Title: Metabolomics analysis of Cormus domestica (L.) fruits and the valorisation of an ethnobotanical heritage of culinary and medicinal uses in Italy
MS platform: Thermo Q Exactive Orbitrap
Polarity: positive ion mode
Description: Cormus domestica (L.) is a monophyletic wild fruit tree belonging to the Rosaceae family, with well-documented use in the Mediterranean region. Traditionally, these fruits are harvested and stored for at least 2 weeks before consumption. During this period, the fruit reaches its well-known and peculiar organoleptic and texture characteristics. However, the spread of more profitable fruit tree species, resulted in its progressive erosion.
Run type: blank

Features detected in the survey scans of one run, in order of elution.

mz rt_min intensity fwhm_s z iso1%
247.130 7.99 1.0e6 4 - -
338.167 7.99 7.1e5 3 - -
187.109 7.99 5.0e5 3 - -
116.990 7.99 2.7e5 6 - -
165.127 7.99 1.4e6 3 - -
266.152 7.99 8.8e5 4 - -
105.963 7.99 5.3e5 204 - -
315.178 7.99 5.0e5 4 - -
298.178 7.99 5.0e5 4 - -
352.182 7.99 3.3e5 3 - -
127.075 7.99 2.9e5 3 - -
268.188 7.99 2.7e5 3 - -
249.146 8.00 8.8e5 4 - -
149.023 8.00 4.0e5 5 - -
442.337 8.01 4.5e5 5 - -
209.154 8.01 3.9e5 5 - -
425.311 8.01 3.4e5 7 - -
211.169 8.01 3.1e5 5 - -
233.151 8.01 3.4e5 4 - -
269.147 8.01 2.7e5 2 - -
447.293 8.02 1.3e6 6 1 28
235.167 8.02 6.1e5 4 - -
127.075 8.03 2.8e5 3 - -
295.188 8.04 5.8e5 4 - -
225.196 8.04 5.1e5 3 - -
190.979 8.04 4.5e5 138 - -
145.049 8.04 2.4e6 4 - -
143.035 8.04 5.1e5 5 - -
264.078 8.04 2.8e5 3 - -
198.185 8.06 9.6e5 3 - -
277.177 8.06 7.2e5 13 - -
127.075 8.06 2.9e5 3 - -
220.167 8.06 3.7e5 3 - -
140.996 8.06 3.4e5 119 - -
225.146 8.07 6.5e5 4 - -
453.173 8.07 3.1e5 2 - -
223.169 8.08 1.5e6 4 1 17
115.039 8.08 4.4e5 12 - -
210.185 8.08 3.3e5 3 - -
177.164 8.08 2.8e5 4 - -
275.162 8.08 8.1e5 5 - -
234.170 8.08 4.2e5 3 - -
149.023 8.08 3.8e5 3 - -
321.167 8.08 2.8e5 8 - -
225.185 8.09 7.0e5 4 - -
247.167 8.10 2.0e6 4 1 14
207.174 8.10 8.5e5 5 - -
127.075 8.10 3.2e5 3 - -
245.151 8.11 2.3e6 5 1 15
145.049 8.11 2.3e6 4 - -
261.146 8.11 2.1e6 4 1 17
239.164 8.11 1.2e6 3 1 16
205.159 8.11 8.8e5 3 - -
221.154 8.11 6.9e5 3 - -
149.023 8.11 4.5e5 2 - -
324.142 8.11 3.5e5 3 - -
183.081 8.12 5.1e5 3 - -
214.180 8.12 2.8e5 3 - -
285.167 8.13 2.8e5 33 - -
182.985 8.14 6.2e5 100 - -
325.162 8.14 5.6e5 3 - -
317.136 8.14 3.5e5 2 - -
176.988 8.14 2.9e5 182 - -
229.084 8.14 2.9e5 5 - -
291.157 8.15 2.3e6 3 1 15
269.175 8.15 1.4e6 3 1 17
251.164 8.15 8.4e5 3 - -
172.988 8.15 7.0e5 111 - -
341.193 8.15 3.3e5 3 - -
431.261 8.15 3.0e5 4 - -
184.170 8.15 2.7e5 3 - -
235.130 8.16 7.2e5 6 - -
223.167 8.16 5.4e5 7 - -
127.075 8.16 3.1e5 3 - -
413.251 8.16 2.8e5 3 - -
195.138 8.17 4.5e5 5 - -
227.164 8.17 2.9e5 5 - -
174.988 8.18 3.4e5 78 - -
195.102 8.18 2.7e5 2 - -
319.152 8.18 2.4e6 3 1 17
297.170 8.18 2.3e6 3 1 17
308.185 8.18 1.7e6 3 1 21
115.039 8.18 4.5e5 3 - -
149.096 8.18 3.0e5 4 - -
397.183 8.19 3.0e5 3 - -
330.167 8.19 1.8e6 3 1 19
127.075 8.19 2.8e5 2 - -
346.141 8.20 3.7e5 3 - -
167.143 8.20 3.5e5 23 - -
249.206 8.21 1.6e6 4 1 15
259.190 8.21 2.9e5 3 - -
149.007 8.22 2.8e5 23 - -
165.985 8.22 3.2e5 169 - -
319.188 8.22 3.0e5 11 - -
283.151 8.22 2.7e5 16 - -
193.120 8.23 8.3e5 3 - -
149.018 8.23 3.0e5 11 - -
350.987 8.24 1.7e6 4 - -
327.008 8.24 1.7e6 3 - -
329.005 8.24 1.4e6 3 - -
